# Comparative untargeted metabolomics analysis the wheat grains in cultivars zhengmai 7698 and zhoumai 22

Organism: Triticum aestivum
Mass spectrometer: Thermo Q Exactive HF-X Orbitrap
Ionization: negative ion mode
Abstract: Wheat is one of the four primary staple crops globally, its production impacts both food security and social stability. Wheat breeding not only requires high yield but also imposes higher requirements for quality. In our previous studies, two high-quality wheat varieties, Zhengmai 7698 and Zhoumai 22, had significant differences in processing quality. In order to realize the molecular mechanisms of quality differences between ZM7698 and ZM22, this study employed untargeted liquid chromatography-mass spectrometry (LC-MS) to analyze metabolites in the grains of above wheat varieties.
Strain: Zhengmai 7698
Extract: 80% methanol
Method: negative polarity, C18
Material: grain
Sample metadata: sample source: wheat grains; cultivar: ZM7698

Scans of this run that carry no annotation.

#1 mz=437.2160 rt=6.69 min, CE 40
mass/charge:
83.0494 146.9614 154.9929 164.9283 174.9570 216.9915 225.1492 232.9163 237.1517 240.9929 252.9923 266.9895 270.9995 273.0001 288.9937 290.9847 293.0058 300.9896 302.9899 308.9999 309.2110 310.9964 316.9879 326.9908 328.9856 330.9871 336.9891 345.1434 356.9932 369.2285 376.9948 388.9866 391.1448 396.9911 416.9984 437.2167
height:
4 4 4 11 4 4 13 3 6 7 7 7 4 8 11 17 5 18 4 8 4 4 5 8 6 5 15 8 19 82 27 3 31 26 20 100

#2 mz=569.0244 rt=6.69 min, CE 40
mass/charge:
83.0469 112.9847 176.9985 195.1740 225.8143 272.1384 300.9846 326.9880 334.9949 364.9871 384.9937 405.0005 445.0128 569.0227
height:
22 21 22 22 25 22 100 29 24 45 28 33 27 82

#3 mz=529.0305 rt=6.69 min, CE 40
mass/charge:
57.9810 179.9842 213.9699 213.9955 300.9967 324.9946 347.1607 388.9894 408.9924 428.9935 448.9977 469.0067 488.9960 509.0045
height:
9 7 22 100 41 15 8 8 9 11 13 13 17 20

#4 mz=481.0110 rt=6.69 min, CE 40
mass/charge:
71.1033 72.9724 130.9927 142.1386 152.9963 164.9972 202.9961 213.9291 213.9636 214.0042 214.0395 214.9955 240.9925 255.2356 264.9923 290.9906 293.2179 296.9959 300.9826 301.0392 312.9908 314.9885 333.0034 337.0139 352.9883 360.9972 380.9955 392.9901 396.9950 400.9999 421.0002 440.9893 460.9996
height:
20 15 18 16 19 22 24 24 100 70 26 17 22 41 22 33 17 28 37 16 24 20 19 17 21 32 39 25 21 51 65 88 82

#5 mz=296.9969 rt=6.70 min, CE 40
mass/charge:
92.9273 108.9903 132.9805 132.9908 140.9965 149.0084 160.9771 178.9938 180.9916 190.9917 209.0044 211.0007 216.0861 216.1128 226.9951 228.9654 228.9885 236.9996 240.9913 248.9954 256.9825 264.9882 268.9867 276.9888 279.1995 296.9955
height:
2 2 2 2 4 6 4 3 3 6 4 2 7 6 3 2 33 3 3 19 37 5 3 43 2 100

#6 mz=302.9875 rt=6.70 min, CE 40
mass/charge:
92.9956 112.9856 116.9961 140.9962 154.9940 166.9258 166.9917 176.9970 178.9944 187.0008 202.9942 204.9909 214.9924 216.0118 216.0382 216.9890 223.0023 226.9947 232.9857 234.9988 236.9971 242.9908 252.9904 254.9901 259.1740 262.9978 282.9866 283.0114 284.9780 300.9989
height:
14 7 14 7 9 13 15 5 5 4 4 7 22 17 21 65 6 6 4 19 6 13 7 36 4 33 100 16 4 9

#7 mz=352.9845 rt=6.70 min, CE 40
mass/charge:
92.9952 96.9601 108.9909 116.9958 120.9621 142.0204 146.9878 148.9567 178.9927 192.9917 204.9921 216.9466 216.9892 224.9982 226.9960 228.9913 236.9814 244.9850 248.9975 252.9903 254.9895 256.9858 264.9935 266.9865 272.9996 276.9929 284.9966 285.2107 286.9945 292.9902 301.0032 302.9892 304.9899 312.9973 324.9938 332.9877
height:
10 8 13 7 15 5 6 31 6 14 9 17 43 6 13 8 13 8 9 7 8 6 44 92 9 6 22 7 11 36 23 11 27 49 5 100

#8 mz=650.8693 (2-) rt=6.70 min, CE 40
mass/charge:
157.4556 171.8045 174.9548 214.3969 214.4229 244.5886 277.1561 300.9753 310.9316 631.0314
height:
12 11 55 93 100 13 16 23 20 20

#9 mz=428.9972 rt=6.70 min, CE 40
mass/charge:
68.9953 89.0242 92.9954 108.9903 112.9851 154.0450 157.0124 198.0989 206.9910 216.9917 221.1571 225.0008 228.9907 233.0063 236.1084 252.9918 256.9883 264.9906 271.0028 283.0003 290.9581 290.9911 300.9750 301.0148 302.9912 318.9841 320.9995 322.9943 328.9900 340.9904 348.9986 361.1665 368.9910 388.9956 409.0039
height:
11 37 17 19 20 10 32 11 12 14 26 13 16 12 19 25 12 20 13 11 13 43 28 25 59 20 32 17 20 65 48 25 89 91 100

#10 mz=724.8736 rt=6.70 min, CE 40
mass/charge:
93.8945 200.9198 231.8428 300.9807 319.7508
height:
20 22 26 100 24

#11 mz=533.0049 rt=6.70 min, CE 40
mass/charge:
59.0130 213.8335 213.8545 228.9908 233.1723 255.1591 301.0104 308.9997 321.0001 329.0053 337.9971 338.9911 364.9944 412.9959 433.0083 452.9989 473.0052 493.0062 513.0154 533.0121
height:
7 10 100 6 5 6 13 9 6 8 6 6 8 7 9 15 10 12 17 30

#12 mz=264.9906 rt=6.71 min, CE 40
mass/charge:
96.9590 112.9857 116.9956 128.9959 176.9980 178.9922 194.9893 197.0043 197.1546 199.0008 204.9930 214.9957 216.9890 217.1209 221.1547 224.9961 236.9974 237.1482 244.9826 249.1143 264.9888
height:
33 4 3 3 4 18 4 4 18 2 3 4 49 5 6 7 2 6 38 3 100

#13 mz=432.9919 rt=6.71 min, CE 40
mass/charge:
92.9953 108.9906 152.9961 210.1492 216.9909 228.9909 238.9965 240.9904 256.9861 264.9909 268.9455 268.9837 276.9940 278.9887 284.9796 288.9919 290.9891 296.9986 300.9846 302.9890 304.9861 306.9830 308.9989 312.9912 322.9952 324.9953 326.9918 328.9867 333.0007 344.9962 352.9937 364.9852 372.9962 392.9950 413.0008 432.9963
height:
7 5 8 6 7 12 6 11 11 12 8 5 17 12 21 11 6 7 22 9 10 12 7 11 7 19 14 8 20 6 43 12 42 45 52 100

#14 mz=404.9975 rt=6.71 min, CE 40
mass/charge:
68.9947 92.9958 108.9903 116.9958 149.9935 204.9909 228.9899 240.9927 252.9902 254.9890 260.9980 268.9574 268.9853 276.9883 278.9845 281.0042 288.9908 290.9904 297.0001 301.0003 304.9900 314.9899 316.9900 318.9832 324.9904 335.0010 336.9948 337.2409 344.9915 356.9870 364.9942 385.0019 405.0029
height:
5 5 5 6 4 5 8 14 5 6 5 6 6 20 20 5 5 7 11 13 13 8 14 7 33 4 6 7 21 7 48 50 100

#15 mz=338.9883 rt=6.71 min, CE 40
mass/charge:
92.9952 96.9588 108.9904 116.9957 154.9926 164.9974 166.9934 182.9888 183.0127 194.9904 202.9745 202.9943 204.9910 213.9161 213.9423 214.9937 223.0009 228.9902 230.9901 232.9864 235.0012 238.9940 240.9924 248.9967 250.9926 252.9919 254.9868 259.0017 268.9841 271.0019 278.9908 288.9940 290.9850 298.9920 300.9955 318.9871
height:
18 9 10 11 13 10 10 13 9 10 8 26 17 40 71 8 20 12 18 9 11 22 23 13 45 27 13 14 14 19 87 25 100 97 29 92

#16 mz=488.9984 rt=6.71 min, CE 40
mass/charge:
65.0635 68.9948 92.9952 120.9618 130.9922 148.9565 215.0843 216.9466 228.9904 264.9915 276.9930 284.9358 290.9900 292.9902 301.0021 302.9916 312.9935 320.9976 324.9936 338.9925 341.7793 342.9904 345.4254 348.9945 352.9225 364.9969 380.9848 388.9935 408.9964 428.9963 449.0026 468.9995
height:
8 13 14 11 9 46 100 18 11 17 11 25 10 11 16 14 10 13 13 12 9 13 10 11 14 12 14 32 35 41 54 62

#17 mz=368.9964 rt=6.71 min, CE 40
mass/charge:
118.9914 164.9268 168.9885 214.8546 218.9858 225.1494 288.9863 300.9928 308.9955 328.9803 348.9889
height:
11 5 100 10 26 7 5 5 5 14 10

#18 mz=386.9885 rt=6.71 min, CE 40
mass/charge:
68.9949 92.9954 112.9847 114.9899 116.9953 119.0362 166.9936 192.9922 202.9939 216.9908 223.0000 228.9910 238.9953 239.0253 240.9927 250.9954 252.9923 258.9997 263.0140 266.9899 271.0026 276.9925 278.9867 286.9961 290.9911 298.9950 300.9771 301.0138 306.9884 316.9863 318.9866 326.9941 338.9877 341.1153 346.9908 366.9930
height:
7 12 31 12 8 7 7 7 7 9 12 8 13 9 22 10 14 13 10 9 12 18 11 14 27 12 13 13 25 17 23 79 14 15 86 100

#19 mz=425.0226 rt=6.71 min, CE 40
mass/charge:
51.0327 66.0073 68.9950 92.9956 112.9855 174.9563 176.9990 202.9946 226.9936 228.9913 240.9920 242.7643 254.9912 266.9917 268.9874 276.9930 278.9892 288.9930 290.9902 296.9983 300.9963 304.9871 308.9970 314.9897 318.9867 324.9959 336.9990 340.9866 344.9972 357.2705 364.9935 384.9968 404.9972
height:
9 10 14 10 20 14 10 13 13 15 25 12 10 13 12 24 15 22 28 19 18 12 15 19 27 40 10 11 33 19 100 93 86

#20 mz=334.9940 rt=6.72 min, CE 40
mass/charge:
92.9957 108.9901 116.9951 125.0238 178.9941 190.9944 198.9996 216.9885 218.9865 226.9944 228.9888 240.9917 244.9868 246.9989 248.9979 264.9892 266.9896 274.9973 286.9951 294.9857 300.9821 306.9846 314.9926 334.9989
height:
4 6 4 4 12 4 5 14 5 10 32 5 9 14 6 13 41 16 6 50 5 5 88 100

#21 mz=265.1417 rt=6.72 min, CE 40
mass/charge:
96.9590 112.9858 116.9955 128.9962 169.1242 176.9972 178.9919 194.9889 197.0043 197.1542 199.0015 204.9927 214.8372 214.8639 214.9959 216.9672 216.9890 217.1202 221.1546 224.9962 236.9984 237.1476 244.9830 249.1144 251.1290 265.1437
height:
19 2 1 2 1 2 10 1 2 13 1 2 3 4 2 1 23 5 6 3 1 5 20 1 1 100

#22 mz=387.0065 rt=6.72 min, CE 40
mass/charge:
68.9947 69.0362 92.9953 112.9847 114.9893 116.9952 170.9894 202.9941 213.8721 213.8977 214.9946 216.9909 223.0007 238.9949 240.9922 250.9947 252.9928 254.9868 259.0007 266.9891 276.9940 278.9888 280.9833 286.9972 290.9899 298.9956 300.9855 301.1908 306.9885 316.9873 318.9874 326.9931 338.9913 341.1120 346.9893 366.9935
height:
8 6 7 32 13 10 7 8 18 81 9 13 8 12 22 9 20 7 10 11 19 16 7 16 22 10 28 6 26 15 19 76 11 11 69 100

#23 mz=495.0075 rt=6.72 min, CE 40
mass/charge:
86.9859 92.9954 112.9841 116.9960 154.9752 213.1934 215.9918 222.9636 290.9519 298.9964 300.9870 307.0035 309.0009 318.9858 350.9875 366.9831 370.9976 374.9919 395.0002 414.9962 435.0064 455.0062 475.0103 495.0109
height:
12 10 47 11 9 8 81 25 34 10 23 10 10 10 14 9 10 14 38 37 25 33 44 100

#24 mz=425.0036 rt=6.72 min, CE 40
mass/charge:
54.9598 68.9950 94.0638 112.9858 174.9581 178.9251 178.9946 202.9947 204.9907 214.8834 240.9916 252.9908 266.9890 268.9861 276.9908 278.9875 288.9927 290.9915 297.0004 300.9958 304.9873 314.9901 316.9864 318.9863 320.9984 324.9892 326.9874 338.9957 344.9983 354.9947 356.9848 357.2687 364.9938 385.0003 404.9990 425.0045
height:
4 7 4 6 5 4 7 5 5 56 8 5 6 6 7 10 9 13 11 22 9 5 9 13 6 28 5 6 15 5 7 10 50 38 40 100

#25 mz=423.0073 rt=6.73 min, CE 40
mass/charge:
92.9955 116.9960 128.9960 154.9929 211.0009 214.9957 216.9923 218.9844 228.9910 240.9929 247.0006 250.3104 264.9925 266.9871 274.9971 276.9912 278.9917 283.0022 287.1301 292.9854 298.9955 300.9911 314.9931 316.9893 322.9988 334.9979 342.9887 352.9892 354.9936 355.1178 356.9913 362.9960 374.9969 383.0003 402.9985 423.0065
height:
5 6 5 6 7 4 5 10 6 5 7 5 8 8 5 7 12 5 11 7 7 20 24 8 12 9 27 6 5 5 5 23 4 36 39 100

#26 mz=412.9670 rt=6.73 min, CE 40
mass/charge:
118.9930 142.9932 168.9885 180.9911 192.9905 214.1309 214.1566 216.9891 217.9642 218.9858 228.9915 240.9924 256.9859 264.9926 266.9885 276.9934 278.9890 284.9981 292.9879 296.9995 300.9950 302.9897 304.9864 306.9852 308.9988 312.9957 324.9975 326.9896 332.9943 344.9980 352.9924 364.9883 368.9768 372.9969 392.9967
height:
10 5 100 5 4 10 52 7 4 32 9 10 6 15 7 13 8 7 7 9 17 10 7 12 6 14 13 5 24 4 39 7 84 43 44

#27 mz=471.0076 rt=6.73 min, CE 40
mass/charge:
68.9953 92.9956 105.0420 112.9859 128.9969 192.9917 204.9910 216.9911 247.0031 248.9052 266.9880 274.9973 285.0681 296.9980 300.9840 302.9895 314.9908 316.9863 322.9990 324.9944 326.9944 342.9875 350.9916 362.9905 364.9895 366.9862 370.9926 390.9926 411.0036 430.9989 431.0089 451.0052 471.0086
height:
7 11 7 7 8 8 13 9 8 8 9 8 7 9 20 9 20 10 7 9 7 14 17 16 10 11 15 26 35 26 24 44 100

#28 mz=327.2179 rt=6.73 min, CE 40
mass/charge:
87.9251 92.9952 102.9477 108.9910 116.9959 140.9967 146.9377 171.1039 185.1201 190.9283 190.9926 197.1191 201.1145 216.9913 218.9899 226.9957 238.9957 240.9897 242.9879 247.0022 256.9884 259.0031 259.1952 260.9960 266.9899 267.0131 276.9928 278.9852 287.0001 291.2018 297.1058 299.1212 300.9847 306.9885 309.2100 327.2180
height:
3 5 23 3 6 5 24 9 4 18 12 5 6 4 6 8 11 23 4 10 3 8 7 3 9 7 6 24 15 4 5 3 8 45 6 100

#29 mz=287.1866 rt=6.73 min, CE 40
mass/charge:
116.9957 141.0922 154.9931 170.9884 178.9948 190.9925 192.9909 206.9899 207.1773 213.9054 216.9888 218.9846 219.1388 220.9856 225.1857 226.9919 238.9963 241.1241 241.1807 243.1390 246.9998 259.1350 266.9901 287.1901
height:
7 4 4 3 6 6 5 6 5 30 18 10 16 4 20 16 8 4 30 5 19 6 81 100

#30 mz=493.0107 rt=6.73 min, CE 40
mass/charge:
92.9958 108.9900 112.9854 161.0247 173.0549 174.9563 249.1370 250.0820 288.9393 296.9983 301.0006 313.0188 324.9946 326.9917 337.0025 344.9951 364.9890 373.0021 384.9899 392.9892 412.9931 432.9968 452.9968 473.0083 493.0146
height:
12 12 17 12 9 11 9 9 17 10 48 12 14 28 10 14 20 14 15 21 27 43 31 51 100

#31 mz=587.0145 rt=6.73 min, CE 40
mass/charge:
79.0979 110.9752 112.9858 178.9639 261.9255 300.9918 402.9840 486.9942 567.0341 583.2435
height:
35 66 37 51 36 100 60 38 41 34

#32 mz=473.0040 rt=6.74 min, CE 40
mass/charge:
54.0115 85.0639 95.0005 98.0797 112.9856 178.8927 216.9324 216.9573 240.9915 252.9928 276.9926 292.7990 301.0020 304.9913 314.9910 324.9949 326.9911 328.9863 344.9961 348.9962 364.9922 372.9960 392.9931 412.9958 433.0016 453.0032 456.0370 472.9984
height:
6 7 7 6 8 6 13 50 9 10 9 6 14 7 11 12 13 12 9 15 20 12 30 36 37 38 7 100

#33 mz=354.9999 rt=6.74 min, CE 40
mass/charge:
92.9952 116.9954 140.9962 154.9924 178.9936 190.9931 192.9902 204.9911 211.0005 216.9915 218.9859 219.1403 226.9939 228.9880 238.9940 240.9925 243.1376 244.9870 247.0018 248.9984 264.9924 266.9846 268.9854 274.9926 286.9959 287.0938 287.1259 287.2266 290.9860 294.9857 295.0096 300.9787 306.9868 314.9924 326.9893 334.9913
height:
7 5 5 7 10 7 4 5 8 14 12 5 7 30 6 12 5 10 11 9 15 44 8 20 6 7 26 12 5 24 13 11 14 100 5 69

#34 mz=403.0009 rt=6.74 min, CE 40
mass/charge:
92.9952 116.9954 178.9948 192.9904 216.9915 226.9942 228.9906 247.0028 262.9954 264.9913 266.9850 274.9977 276.9927 278.9876 283.0020 295.0051 296.9983 300.9879 302.9884 303.0114 312.9893 314.9856 316.9891 323.0014 334.9946 342.9889 362.9958 382.9914 402.9980
height:
5 7 3 4 7 4 5 7 5 7 19 10 9 8 6 7 7 13 4 4 4 26 17 14 8 30 38 43 100

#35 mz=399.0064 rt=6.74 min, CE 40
mass/charge:
80.9647 92.9956 130.9930 154.8232 194.9262 207.1020 214.9949 216.9915 237.1121 240.9917 242.9882 250.9934 252.9930 262.9935 264.9929 271.0017 272.9983 278.9892 288.9916 290.9911 298.9984 300.9811 302.9897 309.9887 310.9951 317.2151 318.9882 330.9841 331.1563 331.2526 338.9950 350.9944 353.2322 359.0001 378.9978 399.0027
height:
5 5 5 4 5 8 7 6 8 6 4 7 10 4 7 8 8 5 6 32 12 14 8 7 5 11 30 6 6 15 49 5 20 47 55 100

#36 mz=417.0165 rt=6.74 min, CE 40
mass/charge:
68.9949 98.9967 132.9906 154.9933 202.9946 228.9910 238.9964 240.9924 248.9967 252.9911 266.9900 271.0049 278.9883 288.9943 290.9856 301.0054 309.0009 310.9959 316.9882 326.9914 328.9912 331.0023 336.9967 347.0028 349.0049 356.9894 376.9948 397.0006
height:
11 8 9 11 11 12 9 24 12 11 15 12 13 40 68 22 23 17 21 18 41 10 55 9 10 87 100 99

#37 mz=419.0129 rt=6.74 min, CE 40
mass/charge:
112.9852 169.0072 192.9917 214.9949 216.9910 228.9919 235.0011 244.9877 250.9946 252.9923 264.9926 266.9869 271.0019 273.0009 274.9952 288.9926 290.9911 292.9884 294.9855 298.9969 300.9965 302.9924 310.9964 312.9961 314.9921 318.9899 328.9887 330.9841 335.0002 338.9943 350.9903 352.9985 358.9990 378.9948 398.9997
height:
10 7 11 11 17 17 16 9 12 16 18 15 10 12 11 15 40 11 14 10 52 29 12 13 9 25 15 13 9 79 18 9 62 100 90

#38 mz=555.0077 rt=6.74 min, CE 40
mass/charge:
99.1079 105.8835 174.1749 300.9997 307.3175 410.9927 415.0051 441.8596 495.0031 515.0067
height:
29 36 32 100 34 52 43 34 35 55

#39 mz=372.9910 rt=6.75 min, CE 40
mass/charge:
108.9902 110.9752 116.9955 118.9660 146.9606 150.9890 174.9556 178.9942 192.9910 204.9912 208.9763 213.8687 213.8945 216.9889 225.0082 228.9916 236.9795 249.0001 254.9881 264.9879 266.9864 276.9926 284.9987 286.9974 292.9893 301.0055 302.9893 304.9151 304.9876 312.9898 324.9920 332.9933 352.9937 357.0141 358.9967 372.9935
height:
5 4 8 4 18 4 28 5 6 5 21 29 25 22 32 9 4 9 4 27 46 5 14 8 18 11 8 20 7 34 7 42 57 60 7 100

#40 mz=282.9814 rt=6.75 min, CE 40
mass/charge:
92.9957 116.9960 128.9954 166.9922 176.9962 178.9938 194.9892 202.9939 203.0141 213.9026 213.9283 214.9917 215.1685 216.9890 223.0026 232.9854 234.9984 242.9912 243.0139 254.9862 262.9976 263.0205 265.1858 268.0414
height:
12 16 4 19 5 8 11 9 5 15 53 21 7 100 12 7 19 20 8 34 32 15 7 13
